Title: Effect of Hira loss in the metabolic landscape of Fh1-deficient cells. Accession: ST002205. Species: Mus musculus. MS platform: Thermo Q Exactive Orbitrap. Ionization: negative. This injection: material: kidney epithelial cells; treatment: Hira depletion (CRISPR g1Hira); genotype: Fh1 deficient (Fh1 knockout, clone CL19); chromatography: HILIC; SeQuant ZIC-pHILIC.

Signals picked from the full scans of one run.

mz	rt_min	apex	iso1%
78.959	12.34	6.1e6	-
387.093	12.34	1.8e6	10
101.061	12.36	2.2e6	-
565.049	12.38	1.3e7	16
402.996	12.38	1.9e6	-
166.055	12.44	4.5e6	-
96.970	12.46	4.3e7	-
157.124	12.46	2.1e6	-
132.030	12.47	1.2e6	4
175.036	12.49	1.9e6	6
139.007	12.55	2.1e6	-
166.055	12.61	4.6e6	-
259.023	12.63	5.1e6	6
101.061	12.63	2.3e6	-
357.000	12.63	1.7e6	8
505.990	12.69	9.8e6	11
168.981	12.69	1.2e6	-
184.986	12.73	3.0e6	3
93.035	12.75	1.1e6	-
166.055	12.79	4.3e6	-
96.970	12.80	2.4e7	-
176.936	12.84	4.5e6	-
101.061	12.90	2.2e6	-
196.895	12.96	5.3e6	-
170.997	12.96	2.2e6	4
139.007	12.96	2.0e6	4
236.024	12.98	5.3e6	6
96.970	13.02	2.0e7	-
138.971	13.02	2.3e6	3
194.937	13.10	4.3e6	-
101.061	13.14	2.1e6	-
194.928	13.15	3.5e7	0
96.960	13.15	2.2e7	0
174.938	13.15	1.4e6	-
254.904	13.15	1.1e6	-
78.959	13.17	2.6e6	-
96.970	13.19	1.6e7	-
264.943	13.19	7.7e6	3
176.927	13.19	1.4e6	-
166.975	13.21	3.4e6	3
78.959	13.23	2.6e6	-
173.009	13.27	1.8e6	6
91.022	13.33	2.0e6	-
154.966	13.33	1.3e6	-
139.007	13.41	1.6e6	-
101.061	13.45	2.1e6	-
292.924	13.47	1.3e6	-
139.007	13.49	1.8e6	-
101.061	13.50	2.1e6	-
166.055	13.56	4.2e6	-
482.962	13.56	2.9e6	11
101.061	13.58	2.2e6	-
157.124	13.58	2.2e6	-
139.007	13.62	2.0e6	-
166.055	13.66	4.1e6	-
101.061	13.68	2.2e6	-
78.959	13.68	1.6e6	-
93.035	13.70	1.1e6	-
194.947	13.76	4.4e6	-
170.997	13.76	2.4e6	-
101.061	13.76	2.1e6	-
78.959	13.76	1.3e6	-
139.007	13.78	2.3e6	-
96.970	13.87	1.0e7	-
78.959	13.87	1.3e6	-
422.089	13.91	5.9e6	15
196.895	13.97	6.3e6	-
78.959	13.97	1.1e6	-
101.061	14.07	2.1e6	-
579.029	14.13	1.4e7	18
166.055	14.19	4.2e6	-
101.061	14.19	2.2e6	-
237.008	14.21	1.1e6	7
96.970	14.24	8.6e6	-
78.959	14.28	1.1e6	-
101.061	14.42	2.2e6	-
274.873	14.50	1.2e6	-
254.914	14.52	2.2e6	-
101.061	14.52	2.1e6	-
96.970	14.54	7.7e6	-
94.981	14.69	3.1e6	-
145.098	14.69	1.5e6	8
166.055	14.71	4.2e6	-
157.124	14.71	2.0e6	-
101.061	14.83	2.3e6	-
94.981	14.85	3.3e6	-
96.970	14.87	6.5e6	-
194.906	14.91	4.0e6	-
101.061	14.97	2.0e6	-
173.105	15.02	4.2e6	6
89.024	15.02	1.2e6	-
166.055	15.16	4.1e6	-
112.937	15.16	3.1e6	-
101.061	15.30	2.2e6	-
96.970	15.34	5.9e6	-
94.981	15.34	3.1e6	-
93.035	15.34	1.1e6	-
96.970	15.49	5.4e6	-
166.055	15.49	4.2e6	-
252.925	15.69	1.4e6	-
191.020	15.71	1.5e7	7
139.007	15.71	2.7e6	-
116.929	15.73	1.1e6	-
116.929	16.02	1.2e6	-
238.892	16.04	1.3e6	-
96.970	16.20	4.1e6	-
318.859	16.20	1.5e6	-
94.981	16.35	3.8e6	-
172.958	16.49	2.1e6	-
100.986	16.55	4.0e6	-
94.981	16.55	3.8e6	-
80.012	16.63	7.4e6	-
140.978	16.65	1.4e7	-
164.965	16.66	1.1e6	-
96.988	16.70	2.1e6	-
484.852	16.72	6.5e6	7
348.888	16.72	2.2e6	-
356.905	16.72	1.6e6	-
184.968	16.74	3.0e7	-
140.978	16.74	1.7e7	-
665.781	16.74	1.1e7	12
80.012	16.74	9.5e6	2
272.922	16.74	8.8e6	-
791.741	16.74	4.2e6	-
401.371	16.74	3.9e6	-
256.927	16.74	3.1e6	-
613.300	16.74	2.1e6	-
877.710	16.74	2.0e6	-
402.885	16.74	1.8e6	-
376.908	16.74	1.7e6	-
719.265	16.74	1.6e6	-
897.706	16.74	1.5e6	-
162.960	16.76	1.4e8	1
440.862	16.76	4.1e7	5
612.798	16.76	3.6e7	8
506.834	16.76	3.1e7	6
206.950	16.76	2.5e7	2
824.727	16.76	1.9e7	11
546.826	16.76	1.5e7	8
718.763	16.76	1.4e7	12
632.794	16.76	9.5e6	9
685.776	16.76	7.9e6	12
738.759	16.76	5.8e6	11
771.745	16.76	4.7e6	-
652.791	16.76	4.6e6	10
253.928	16.76	4.5e6	-
399.885	16.76	4.1e6	-
171.961	16.76	3.9e6	-
368.385	16.76	3.3e6	4
190.955	16.76	2.9e6	-
227.948	16.76	2.7e6	-
246.943	16.76	2.7e6	-
844.723	16.76	2.5e6	-
343.897	16.76	2.4e6	-
758.754	16.76	2.3e6	-
526.829	16.76	2.2e6	-
802.744	16.76	1.9e6	-
465.857	16.76	1.9e6	-
270.943	16.76	1.9e6	-
683.441	16.76	1.8e6	-
601.808	16.76	1.7e6	-
416.900	16.76	1.2e6	-
707.772	16.76	1.2e6	-
124.002	16.76	1.1e6	-
228.921	16.76	1.1e6	-
100.219	16.76	1.1e6	-
449.862	16.76	1.1e6	-
400.869	16.78	1.2e8	5
334.897	16.78	9.5e7	4
100.986	16.78	5.7e7	-
347.887	16.78	4.0e7	-
312.915	16.78	2.4e7	4
359.892	16.78	5.6e6	5
202.953	16.78	3.3e6	-
310.936	16.78	1.7e6	-
666.283	16.78	1.6e6	80
204.971	16.78	1.6e6	-
686.278	16.78	1.6e6	62
754.083	16.78	1.5e6	-
560.318	16.78	1.5e6	81
165.974	16.78	1.3e6	-
633.295	16.78	1.2e6	70
228.932	16.80	1.5e8	2
294.904	16.80	8.6e7	4
122.968	16.80	4.7e7	1
367.883	16.80	3.7e7	6
166.958	16.80	3.6e7	-
268.925	16.80	2.6e7	-
140.978	16.80	1.8e7	-
559.816	16.80	9.7e6	12
579.812	16.80	5.2e6	16
453.851	16.80	3.7e6	5
348.388	16.80	3.6e6	-
314.901	16.80	3.0e6	-
362.892	16.80	2.4e6	-
96.988	16.80	2.2e6	-
389.878	16.80	2.1e6	-
145.984	16.80	2.0e6	-
696.778	16.80	1.6e6	-
147.963	16.80	1.6e6	-
